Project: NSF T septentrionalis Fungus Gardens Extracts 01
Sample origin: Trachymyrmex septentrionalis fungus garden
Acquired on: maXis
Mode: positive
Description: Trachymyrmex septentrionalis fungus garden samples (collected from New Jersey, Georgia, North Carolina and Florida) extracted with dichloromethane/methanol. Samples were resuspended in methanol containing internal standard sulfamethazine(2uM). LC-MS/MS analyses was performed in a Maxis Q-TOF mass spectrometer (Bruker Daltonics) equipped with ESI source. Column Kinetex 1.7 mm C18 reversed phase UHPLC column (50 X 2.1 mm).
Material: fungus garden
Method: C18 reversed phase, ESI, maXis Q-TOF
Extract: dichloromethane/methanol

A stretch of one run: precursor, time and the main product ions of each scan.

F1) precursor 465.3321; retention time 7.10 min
185.1373 / 10
191.1369 / 5
205.9885 / 8
215.0153 / 8
215.1433 / 11
215.1825 / 9
221.1526 / 12
225.1303 / 12
229.0942 / 8
237.1144 / 12
262.1897 / 12
265.1362 / 4
293.0461 / 5
294.1716 / 6
306.1719 / 8
311.2438 / 6
313.2928 / 6
388.1653 / 6
393.6836 / 5
398.3508 / 12
417.7071 / 7
438.2579 / 11
445.1001 / 8
462.2960 / 9
463.3035 / 21
465.3306 / 100

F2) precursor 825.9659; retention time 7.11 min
190.0504 / 11
191.0698 / 12
211.2097 / 10
220.9814 / 13
227.1260 / 11
243.1133 / 14
275.1019 / 11
280.1914 / 10
296.0390 / 13
385.2365 / 10
386.2147 / 11
406.1944 / 12
447.3012 / 13
497.2049 / 10
547.4355 / 11
621.3674 / 15
681.5801 / 14
698.0853 / 11
724.4414 / 10
756.3303 / 10
789.4559 / 12
791.5140 / 10
792.3929 / 13
793.4542 / 10
808.3453 / 11
822.0103 / 14
823.4392 / 12
825.9657 / 100

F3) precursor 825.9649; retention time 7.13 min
184.0751 / 10
201.1254 / 11
258.0932 / 12
316.0319 / 14
332.2679 / 9
364.0811 / 12
378.1920 / 10
383.2380 / 10
398.0693 / 13
413.0485 / 10
424.3440 / 12
425.3652 / 9
471.3041 / 14
492.4110 / 10
532.0197 / 10
603.8324 / 12
646.8054 / 11
649.4294 / 17
655.4609 / 12
703.1537 / 12
705.2025 / 10
706.2480 / 10
789.9880 / 9
822.0081 / 15
822.2579 / 17
823.2388 / 12
824.1326 / 9
825.9682 / 100

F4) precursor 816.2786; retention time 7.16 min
265.1440 / 4
291.0663 / 14
303.0607 / 6
309.0750 / 100
310.0789 / 20
321.0767 / 11
322.0746 / 5
381.1088 / 7
399.1223 / 32
400.1241 / 9
448.7733 / 4
450.1099 / 4

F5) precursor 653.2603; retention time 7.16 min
192.0978 / 22
202.1296 / 24
303.1228 / 21
369.1764 / 21
404.0803 / 18
507.9798 / 23
515.2175 / 20
543.1592 / 25
543.1968 / 19
547.1973 / 28
561.2170 / 29
565.2355 / 28
565.3026 / 32
575.2282 / 73
576.2338 / 54
593.2281 / 23
595.2604 / 27
597.2387 / 24
599.2563 / 32
603.2198 / 64
604.2241 / 19
607.2847 / 19
622.2230 / 23
635.2496 / 65
651.3600 / 27
651.4229 / 26
651.4623 / 40
653.2654 / 100

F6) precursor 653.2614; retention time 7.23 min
489.1848 / 4
534.2136 / 4
551.2293 / 5
566.2509 / 4
575.2297 / 100
576.2356 / 46
577.2346 / 12
593.2294 / 4
594.2567 / 4
603.2270 / 27
604.2256 / 6
626.2704 / 5
635.2477 / 55
636.2572 / 12
637.2449 / 6
651.4436 / 6
653.2615 / 16

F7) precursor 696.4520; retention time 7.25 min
184.0706 / 49
186.1477 / 19
231.1703 / 38
258.1096 / 16
274.1415 / 17
292.2275 / 100
310.2331 / 16
311.2382 / 22
312.1996 / 17
351.2650 / 27
361.2465 / 37
379.2596 / 38
380.2584 / 18
396.0768 / 15
431.2725 / 15
432.2711 / 19
448.2789 / 59
448.3090 / 28
449.2790 / 22
450.3065 / 17
466.2863 / 29
505.3316 / 17
529.3534 / 18
537.3596 / 16
547.3453 / 16
654.1605 / 16
675.3788 / 15
696.4435 / 15

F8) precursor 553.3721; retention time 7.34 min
175.1439 / 5
198.1198 / 5
231.1350 / 5
243.2090 / 6
277.2809 / 7
307.9736 / 6
335.2193 / 5
340.9315 / 6
353.3235 / 9
390.3131 / 7
452.2426 / 5
453.2786 / 6
484.3670 / 5
491.2837 / 7
493.3142 / 6
496.3242 / 5
498.2976 / 8
499.2794 / 6
505.2410 / 9
516.1927 / 6
519.3030 / 6
520.2736 / 8
521.3348 / 6
533.2778 / 5
534.3641 / 8
551.3115 / 6
551.3563 / 62
553.3763 / 100

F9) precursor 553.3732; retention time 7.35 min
185.1311 / 11
196.1212 / 11
204.1478 / 11
211.0320 / 11
249.1909 / 9
250.1271 / 13
259.1619 / 17
290.1167 / 13
319.0622 / 10
320.1516 / 13
345.1216 / 10
425.3683 / 11
427.2449 / 14
442.2241 / 10
446.8133 / 11
448.2115 / 10
449.2281 / 12
493.2838 / 14
500.3819 / 13
501.2803 / 11
508.2213 / 13
509.2917 / 15
513.3305 / 12
533.3110 / 10
533.7568 / 11
550.6296 / 10
551.3546 / 100
553.3766 / 73

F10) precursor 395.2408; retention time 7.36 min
217.2400 / 15
253.0401 / 20
260.1010 / 29
261.1360 / 22
289.2571 / 24
290.0925 / 19
305.2083 / 14
313.2307 / 14
320.1382 / 17
337.1487 / 12
352.2120 / 23
353.2511 / 12
359.2409 / 11
373.1847 / 12
374.0522 / 28
395.2392 / 100

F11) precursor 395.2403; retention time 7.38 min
175.1490 / 17
177.1669 / 18
213.0760 / 16
242.9490 / 17
260.0811 / 21
273.0039 / 13
298.8806 / 9
303.2159 / 18
311.1841 / 19
337.2079 / 12
343.1751 / 21
343.2177 / 18
349.1541 / 27
349.2255 / 24
352.1924 / 13
375.2957 / 20
376.3092 / 9
395.2402 / 100

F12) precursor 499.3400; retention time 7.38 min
191.1797 / 13
203.1767 / 13
222.1000 / 17
233.1631 / 13
234.8402 / 17
245.1651 / 15
257.1272 / 12
263.0699 / 12
275.1031 / 12
288.9740 / 17
296.1344 / 23
345.1974 / 15
368.0803 / 14
387.1723 / 11
398.7630 / 12
437.2484 / 9
437.3124 / 20
438.3755 / 10
443.3070 / 11
447.2968 / 10
453.9351 / 10
464.4001 / 12
481.3725 / 12
482.2923 / 12
497.3227 / 27
497.3545 / 35
497.3972 / 12
499.3432 / 100

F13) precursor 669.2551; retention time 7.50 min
184.0738 / 9
269.0909 / 12
274.1367 / 9
279.1755 / 13
369.7034 / 12
391.2690 / 9
438.3076 / 10
442.4965 / 12
466.3211 / 9
523.2477 / 10
539.3479 / 9
553.3851 / 13
567.2432 / 15
582.2484 / 100
583.2535 / 45
595.2343 / 18
597.2647 / 20
607.2543 / 13
609.2307 / 9
609.3927 / 11
609.7471 / 9
643.4328 / 10
665.3727 / 9
665.4482 / 9
667.3972 / 22
667.4410 / 49
667.5554 / 12
669.2577 / 29

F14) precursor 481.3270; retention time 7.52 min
197.1275 / 5
215.1484 / 3
220.0587 / 4
225.1271 / 3
225.1632 / 5
241.0789 / 8
255.1845 / 7
263.2478 / 7
281.0610 / 6
283.2369 / 5
285.1725 / 4
291.2069 / 5
296.2095 / 5
310.9312 / 3
315.2371 / 4
317.1864 / 2
319.2714 / 6
381.0678 / 6
389.2450 / 3
425.1710 / 4
449.2930 / 5
450.3040 / 3
451.2139 / 6
451.2881 / 7
458.3273 / 4
468.2479 / 4
479.3448 / 11
481.3273 / 100

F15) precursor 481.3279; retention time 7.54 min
177.1226 / 11
183.1154 / 8
215.0883 / 12
222.0671 / 8
225.1262 / 19
229.1906 / 14
231.1319 / 10
257.1530 / 9
286.0213 / 7
290.2549 / 8
298.2208 / 8
303.0182 / 8
307.8005 / 7
325.2588 / 10
367.2952 / 9
373.3055 / 10
387.3168 / 7
411.3109 / 8
418.9595 / 10
420.2697 / 11
425.3110 / 8
426.3424 / 8
443.2342 / 10
449.2985 / 11
465.1309 / 8
465.3966 / 7
479.3345 / 22
481.3291 / 100

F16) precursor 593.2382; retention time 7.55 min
217.1631 / 8
242.2915 / 16
291.2257 / 8
307.2202 / 9
311.2230 / 8
349.2797 / 8
373.6884 / 12
392.2533 / 7
433.2064 / 8
453.3695 / 8
465.0039 / 8
469.3706 / 8
477.3840 / 10
482.2845 / 7
489.2317 / 9
509.2831 / 10
514.3491 / 7
533.2164 / 22
534.2256 / 10
535.2197 / 8
535.2688 / 8
541.3797 / 8
548.3507 / 7
553.3766 / 7
565.2415 / 15
591.3604 / 18
591.4359 / 11
593.2363 / 100

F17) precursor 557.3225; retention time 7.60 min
175.1356 / 5
188.0161 / 5
225.0466 / 5
234.1107 / 5
251.1728 / 5
257.1103 / 6
268.1808 / 5
287.1876 / 6
312.0728 / 8
314.1439 / 5
362.9924 / 7
386.3283 / 5
388.2437 / 4
398.2488 / 5
495.3663 / 4
497.3509 / 5
502.3145 / 4
503.3360 / 6
519.3171 / 5
521.2708 / 6
521.3439 / 100
522.3461 / 38
537.3412 / 6
538.5422 / 5
539.4250 / 6
554.4067 / 5
555.3449 / 7
555.4050 / 8

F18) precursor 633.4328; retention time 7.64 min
186.1026 / 11
190.0494 / 10
214.1419 / 10
235.2096 / 9
243.1811 / 11
256.1405 / 9
260.1605 / 19
278.1732 / 9
319.2668 / 9
320.1849 / 11
323.1226 / 11
410.2850 / 11
414.3775 / 11
419.2891 / 11
424.1414 / 11
427.2823 / 11
487.3362 / 10
493.4123 / 9
535.3316 / 10
541.3029 / 10
574.3260 / 20
575.2236 / 14
575.3764 / 12
592.3188 / 10
618.3870 / 9
622.2475 / 10
631.4109 / 22
633.4334 / 100

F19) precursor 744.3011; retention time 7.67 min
460.2259 / 7
461.2408 / 7
492.2462 / 12
505.2206 / 9
519.2462 / 4
520.2443 / 36
521.2460 / 7
531.2419 / 28
532.2391 / 17
559.2403 / 15
560.2375 / 7
561.2360 / 8
591.2601 / 100
591.5923 / 4
592.2640 / 47
593.2708 / 6
685.2966 / 7
741.3585 / 5
744.2920 / 4

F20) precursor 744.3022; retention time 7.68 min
195.0065 / 9
227.1224 / 10
369.0767 / 9
460.2196 / 49
461.2351 / 10
462.2299 / 8
486.2440 / 10
492.2540 / 10
493.2580 / 12
504.2457 / 10
505.2259 / 10
515.2424 / 16
519.2632 / 14
520.2476 / 60
521.2437 / 26
531.2388 / 38
532.2372 / 22
533.2434 / 11
559.2362 / 33
560.2322 / 28
561.2534 / 10
562.2486 / 9
591.2561 / 100
592.2648 / 42
592.3199 / 9
593.2694 / 17
603.5307 / 11
741.5499 / 8

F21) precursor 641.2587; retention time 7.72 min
193.0878 / 20
194.1254 / 26
198.1297 / 16
259.1680 / 17
272.0833 / 16
275.1991 / 23
278.1671 / 20
283.2064 / 42
381.3282 / 19
490.1974 / 100
491.2111 / 21
493.2207 / 29
500.3450 / 16
561.2385 / 20
567.2523 / 35
573.2049 / 31
579.2703 / 48
580.2675 / 24
591.2220 / 64
592.2243 / 25
607.2555 / 25
610.2595 / 20
612.3123 / 23
623.2547 / 21
638.2542 / 26
639.2364 / 41
639.2916 / 94
639.4585 / 58

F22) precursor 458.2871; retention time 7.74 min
173.1344 / 7
175.1464 / 6
177.1765 / 12
181.1176 / 7
191.1063 / 7
198.9648 / 9
207.1353 / 9
219.2130 / 8
229.2059 / 9
231.2130 / 9
239.1062 / 7
255.1788 / 7
272.2098 / 7
291.2051 / 7
312.1102 / 7
316.2045 / 6
321.2432 / 6
326.0888 / 8
335.1861 / 6
378.0618 / 6
397.3074 / 9
401.2605 / 6
411.3542 / 7
421.3389 / 9
427.2887 / 6
441.3248 / 9
442.4298 / 7
458.2888 / 100

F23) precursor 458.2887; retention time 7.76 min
177.1207 / 9
188.0873 / 9
189.1250 / 11
189.1602 / 11
201.1638 / 9
219.1741 / 12
233.1500 / 12
249.0089 / 11
249.1869 / 12
257.2274 / 11
258.2350 / 13
275.1765 / 11
285.1834 / 12
293.2285 / 18
334.1537 / 11
345.1664 / 9
355.3224 / 9
357.1167 / 8
365.3044 / 12
381.2268 / 13
385.8157 / 17
411.3215 / 12
411.3570 / 14
424.2805 / 8
436.2427 / 12
440.3675 / 10
441.3367 / 10
458.2907 / 100

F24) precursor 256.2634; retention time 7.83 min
213.1429 / 15
256.2635 / 100

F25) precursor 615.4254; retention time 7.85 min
182.0424 / 16
251.1801 / 13
258.1130 / 13
265.1871 / 12
282.2916 / 16
305.1375 / 14
314.6769 / 12
327.1381 / 11
328.2302 / 12
358.0646 / 11
367.2598 / 13
377.3219 / 17
382.2556 / 11
386.3264 / 12
445.1564 / 11
473.2770 / 13
483.6781 / 13
528.3788 / 15
535.7448 / 13
554.2597 / 12
570.0277 / 11
572.3158 / 11
574.2855 / 15
583.3865 / 13
590.8115 / 15
613.3609 / 12
613.4366 / 15
615.4294 / 100

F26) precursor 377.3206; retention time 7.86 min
171.1165 / 11
183.1146 / 11
186.1406 / 21
192.9639 / 15
196.1189 / 14
197.1282 / 26
198.1360 / 17
202.0702 / 9
219.2052 / 8
225.1626 / 10
227.1763 / 10
251.0475 / 8
251.1877 / 23
318.2090 / 14
377.3223 / 100

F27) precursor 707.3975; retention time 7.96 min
197.0977 / 1
235.1375 / 1
277.1846 / 1
280.2724 / 1
293.2058 / 1
336.1924 / 1
367.2289 / 1
397.2027 / 1
415.1952 / 1
438.2786 / 1
446.0852 / 1
465.3112 / 1
498.2850 / 1
506.4279 / 1
523.2173 / 1
523.3013 / 1
550.4859 / 1
568.3253 / 1
618.3476 / 1
622.2819 / 1
633.4537 / 2
633.4999 / 1
675.4054 / 1
678.3693 / 1
691.4113 / 1
705.4188 / 2
705.4630 / 2
707.3965 / 100

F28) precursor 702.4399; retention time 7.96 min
184.0706 / 30
189.0874 / 28
211.1287 / 40
229.1413 / 100
297.1988 / 28
326.1083 / 38
333.2715 / 33
339.1802 / 60
341.2106 / 58
365.7356 / 35
396.1301 / 42
439.2630 / 31
457.2743 / 39
504.4488 / 29
515.5407 / 29
538.3643 / 33
548.9675 / 34
555.3402 / 29
561.4833 / 59
576.3948 / 30
577.3703 / 30
603.5388 / 28
633.4673 / 30
639.6206 / 31
667.4320 / 29
699.4617 / 39
700.6014 / 29
702.4390 / 47

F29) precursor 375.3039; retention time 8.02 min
175.1117 / 11
179.0846 / 11
180.0883 / 9
192.0937 / 11
193.0955 / 13
195.1208 / 20
197.1302 / 12
200.1560 / 11
209.1339 / 24
221.1292 / 16
223.1445 / 34
224.1583 / 16
233.1284 / 10
234.1424 / 23
235.1485 / 65
249.1605 / 100
250.1710 / 40
250.2906 / 9
251.1805 / 27
253.1873 / 10
254.0538 / 14
259.1373 / 11
262.1531 / 23
279.0764 / 13
305.2550 / 9
324.1896 / 10
373.2271 / 9
375.3015 / 57

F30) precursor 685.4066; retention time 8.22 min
229.1197 / 5
249.1516 / 5
270.1579 / 5
275.1972 / 5
277.1721 / 5
279.2279 / 4
314.2163 / 5
392.3492 / 5
418.3037 / 5
485.4223 / 5
520.2300 / 7
529.4653 / 5
553.2532 / 4
567.2983 / 5
584.1247 / 5
597.2529 / 5
599.1679 / 6
600.1716 / 6
619.4216 / 8
631.4102 / 6
647.4440 / 5
649.4294 / 100
650.4370 / 43
651.4380 / 7
665.2651 / 5
675.9183 / 6
683.4594 / 11
685.3964 / 10

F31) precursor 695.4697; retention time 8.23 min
181.1298 / 4
195.1412 / 4
237.1954 / 4
277.1196 / 4
285.2209 / 4
287.1508 / 4
319.1955 / 4
407.2080 / 4
453.3332 / 4
459.3746 / 4
468.1612 / 4
528.3387 / 4
562.4197 / 4
570.4858 / 4
579.2155 / 4
589.7750 / 5
593.2826 / 4
597.4903 / 5
649.3278 / 4
663.4507 / 5
665.4578 / 10
673.4847 / 4
692.4011 / 4
693.3304 / 10
693.4547 / 41
693.5159 / 18
693.5703 / 4
695.4691 / 100

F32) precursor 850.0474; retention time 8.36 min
180.0621 / 4
184.0748 / 29
575.4990 / 7
593.2751 / 4
808.0019 / 100
809.0055 / 15
848.4767 / 4

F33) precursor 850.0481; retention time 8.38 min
184.0714 / 11
436.3028 / 8
807.9996 / 100
808.1069 / 5
809.0020 / 15
848.4818 / 7

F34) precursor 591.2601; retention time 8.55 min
188.0787 / 2
200.1225 / 2
277.1544 / 2
284.3053 / 2
347.2247 / 2
395.3644 / 2
447.2174 / 2
460.2187 / 3
463.2432 / 2
473.2339 / 2
475.2153 / 2
506.2262 / 2
526.3292 / 2
531.2369 / 5
532.2413 / 5
533.2517 / 29
534.2622 / 9
535.2625 / 2
547.2692 / 2
551.2693 / 2
551.3937 / 3
552.4156 / 2
562.2266 / 3
565.2719 / 2
575.2778 / 3
589.3951 / 2
589.4577 / 3
591.2618 / 100

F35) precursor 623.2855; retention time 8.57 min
179.1464 / 14
250.1501 / 10
250.2188 / 10
294.0241 / 11
337.2488 / 11
353.0845 / 12
384.1195 / 13
399.2769 / 10
406.3082 / 10
465.2519 / 12
502.4214 / 13
535.2699 / 16
538.0137 / 10
545.2449 / 36
561.2514 / 37
562.2335 / 15
563.2590 / 14
568.2873 / 15
593.2927 / 13
598.3531 / 11
607.2834 / 11
608.2623 / 51
609.2690 / 23
620.4537 / 14
621.2740 / 68
621.3677 / 15
621.4640 / 64
623.2913 / 100

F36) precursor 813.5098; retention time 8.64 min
184.0716 / 16
189.1655 / 2
193.0901 / 2
241.1680 / 2
267.2061 / 3
295.1667 / 2
328.0127 / 2
351.2530 / 3
383.2094 / 3
393.1611 / 2
411.0867 / 2
444.3250 / 2
448.2841 / 3
468.7707 / 2
519.2979 / 3
520.2759 / 3
529.1312 / 2
535.2935 / 4
552.3632 / 3
573.2429 / 3
660.3143 / 2
695.4578 / 3
735.5129 / 2
777.5730 / 3
789.5055 / 3
809.5192 / 3
811.5223 / 3
813.5103 / 100

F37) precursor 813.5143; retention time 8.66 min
184.0747 / 31
185.0748 / 3
201.1648 / 3
247.0811 / 3
258.1837 / 3
317.2154 / 4
355.2277 / 3
389.2180 / 3
413.2799 / 3
519.2953 / 8
520.3037 / 3
533.2396 / 3
535.2694 / 4
536.3033 / 4
578.3680 / 4
587.4263 / 3
625.2624 / 3
633.4419 / 3
651.4584 / 3
752.5468 / 3
777.5526 / 3
795.3564 / 3
796.5179 / 3
810.5722 / 4
810.6804 / 3
811.5625 / 3
811.6838 / 3
813.5096 / 100

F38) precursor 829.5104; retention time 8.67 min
184.0721 / 100
210.0842 / 30
262.2509 / 30
279.2307 / 26
299.0714 / 22
411.3584 / 20
465.1996 / 31
473.3618 / 19
501.1918 / 23
519.2916 / 24
573.4826 / 30
631.6721 / 20
661.4047 / 21
703.4072 / 84
704.4126 / 23
743.4326 / 57
743.4702 / 31
744.4330 / 40
783.4619 / 39
784.4382 / 25
784.4831 / 21
791.6129 / 23
811.5074 / 41
825.9801 / 36
826.9744 / 34
827.5573 / 19
827.9480 / 27
829.5000 / 50

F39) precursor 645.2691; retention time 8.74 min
201.1607 / 4
207.1211 / 4
207.1417 / 4
223.1347 / 4
309.1095 / 4
365.1229 / 4
380.2114 / 4
505.2735 / 4
529.2844 / 4
538.2756 / 5
540.2150 / 5
555.2823 / 5
568.2900 / 4
582.2903 / 4
583.4186 / 4
585.2502 / 14
586.2601 / 8
587.2594 / 12
595.2264 / 11
598.3047 / 4
599.2184 / 4
605.2816 / 8
613.2352 / 24
614.2466 / 7
627.2644 / 10
628.2626 / 6
642.2804 / 4
645.2661 / 100

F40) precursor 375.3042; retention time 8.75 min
178.1045 / 18
178.1684 / 11
180.0957 / 14
193.0990 / 32
194.1192 / 21
195.1177 / 35
209.1314 / 11
211.1457 / 25
219.1187 / 13
223.1459 / 34
225.1583 / 14
234.1332 / 13
235.1488 / 35
245.1337 / 10
248.1579 / 18
249.1591 / 64
250.1723 / 100
250.2224 / 13
251.1759 / 17
252.1707 / 9
270.0731 / 11
275.1783 / 9
291.2113 / 35
310.3104 / 14
328.3143 / 13
329.2255 / 15
329.3220 / 15
375.3010 / 61

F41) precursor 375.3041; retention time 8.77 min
180.0880 / 13
181.0923 / 12
195.1230 / 16
197.1219 / 23
197.1409 / 17
207.1171 / 31
208.1176 / 15
209.1308 / 88
210.1300 / 15
211.1445 / 26
216.1100 / 12
221.1319 / 39
223.1533 / 17
235.1464 / 90
236.1535 / 10
237.1604 / 22
249.1659 / 24
250.1682 / 100
250.9767 / 20
251.1752 / 12
252.1806 / 14
257.1140 / 11
262.1648 / 15
280.1546 / 11
287.1745 / 7
315.2030 / 12
340.0559 / 18
359.2699 / 14

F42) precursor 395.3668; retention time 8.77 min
175.1117 / 14
193.0981 / 12
195.1183 / 22
196.1183 / 14
197.1327 / 23
199.1461 / 42
207.1095 / 15
208.1261 / 18
209.1334 / 23
210.1171 / 15
210.1346 / 23
213.1653 / 25
221.1339 / 18
222.1412 / 30
223.1481 / 19
224.1552 / 18
234.1371 / 16
235.1524 / 65
236.1551 / 30
249.1634 / 100
250.1714 / 84
251.1766 / 56
252.1754 / 31
297.2527 / 15
304.2198 / 18
375.3068 / 18
376.3048 / 27
379.3076 / 17

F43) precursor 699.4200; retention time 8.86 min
307.0782 / 7
325.0860 / 7
343.0907 / 7
401.0999 / 5
418.3064 / 5
540.4645 / 4
569.1854 / 4
575.5091 / 5
663.4422 / 100
664.4439 / 38
665.4587 / 49
666.4633 / 12
699.4097 / 7

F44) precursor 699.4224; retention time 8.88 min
181.0972 / 6
205.1569 / 6
209.1489 / 7
219.1380 / 6
235.1821 / 8
261.2163 / 9
263.2380 / 7
306.2804 / 6
343.0995 / 14
353.0847 / 15
395.2695 / 6
403.1221 / 7
506.2211 / 7
525.5280 / 7
539.4470 / 6
540.4482 / 6
600.5109 / 7
639.4362 / 6
659.4420 / 7
661.4570 / 10
663.4453 / 100
664.4539 / 37
665.4641 / 42
666.4559 / 25
696.6281 / 11
697.4887 / 12
697.6183 / 10
699.4323 / 20

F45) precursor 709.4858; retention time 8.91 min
177.0520 / 2
184.0959 / 3
185.1273 / 3
186.9023 / 2
196.8809 / 2
201.1740 / 4
219.0974 / 3
232.1695 / 2
265.1534 / 2
277.1651 / 2
279.2316 / 5
303.1892 / 2
318.1126 / 3
334.1737 / 3
343.2006 / 2
443.2836 / 2
446.1507 / 2
492.2122 / 2
565.2912 / 2
652.5439 / 2
654.5623 / 2
659.3159 / 2
676.4323 / 2
678.4335 / 2
706.5031 / 3
707.3392 / 3
707.4839 / 9
709.4880 / 100

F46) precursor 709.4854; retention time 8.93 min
183.1127 / 4
213.0594 / 5
261.2174 / 5
263.2490 / 5
283.2505 / 4
284.0807 / 5
365.2373 / 4
426.3698 / 6
429.3444 / 5
436.3452 / 5
454.3066 / 4
462.2241 / 4
490.2698 / 5
506.1785 / 4
565.4149 / 5
582.2737 / 7
646.3601 / 5
661.3523 / 5
663.1814 / 5
671.6664 / 4
673.4630 / 5
675.4793 / 4
678.4491 / 5
689.4216 / 4
706.4503 / 5
707.3400 / 7
707.5027 / 10
709.4856 / 100

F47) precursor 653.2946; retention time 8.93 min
174.1106 / 10
284.1551 / 22
326.1817 / 10
345.2489 / 12
363.0927 / 11
396.2773 / 15
410.2404 / 10
491.2159 / 10
495.1959 / 11
561.2427 / 30
562.2483 / 17
566.2864 / 40
569.4163 / 10
589.2462 / 24
590.3993 / 33
591.2540 / 10
591.4032 / 14
592.3255 / 10
593.2781 / 16
593.3864 / 10
596.3002 / 10
608.2595 / 10
621.2664 / 34
622.2731 / 10
635.2805 / 12
651.3107 / 22
651.4418 / 37
653.2924 / 100

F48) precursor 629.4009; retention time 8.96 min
199.1069 / 7
203.1361 / 6
209.0919 / 8
229.1107 / 7
241.1066 / 7
245.0954 / 9
272.1271 / 7
317.3061 / 7
319.0961 / 7
319.1720 / 7
351.2970 / 7
370.1989 / 7
399.2118 / 7
460.2674 / 6
539.2642 / 8
560.1832 / 9
569.4492 / 7
590.4416 / 6
601.4302 / 7
609.3234 / 7
610.3735 / 10
610.4655 / 7
626.2558 / 7
626.5516 / 9
627.2670 / 29
627.4016 / 11
627.4585 / 16
629.4056 / 100

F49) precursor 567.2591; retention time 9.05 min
212.1685 / 3
274.0293 / 4
282.1296 / 3
282.2773 / 5
289.2180 / 4
308.1536 / 3
313.2701 / 3
503.1964 / 3
504.2077 / 4
507.2414 / 3
509.2585 / 3
522.2753 / 3
529.3533 / 4
529.4022 / 3
532.4311 / 3
535.2299 / 7
535.4118 / 3
536.2272 / 3
536.4219 / 4
539.2693 / 10
540.2753 / 8
541.2748 / 4
559.9688 / 3
564.4332 / 3
564.5349 / 3
565.3813 / 4
565.4090 / 5
567.2591 / 100

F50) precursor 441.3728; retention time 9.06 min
189.1601 / 32
191.1768 / 59
199.1484 / 35
201.1643 / 26
203.1803 / 15
205.1598 / 20
205.1993 / 31
206.1973 / 45
213.1574 / 25
215.1767 / 43
218.1971 / 18
219.1769 / 25
229.1960 / 27
231.1769 / 37
233.1891 / 24
241.1638 / 16
245.2293 / 33
259.2405 / 19
271.2056 / 15
287.2366 / 23
301.2493 / 21
311.2700 / 16
323.2712 / 17
336.1988 / 17
405.3505 / 90
423.3585 / 16
439.3348 / 20
441.3757 / 100

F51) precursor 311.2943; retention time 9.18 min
174.1038 / 74
197.1380 / 79
201.1260 / 54
206.1172 / 65
208.0864 / 75
217.1953 / 94
223.1998 / 43
228.2326 / 54
260.1731 / 48
268.3026 / 76
271.1039 / 61
272.2122 / 100
273.2106 / 51
274.2232 / 43
295.2332 / 35
300.2425 / 44
309.3263 / 88
311.2961 / 41
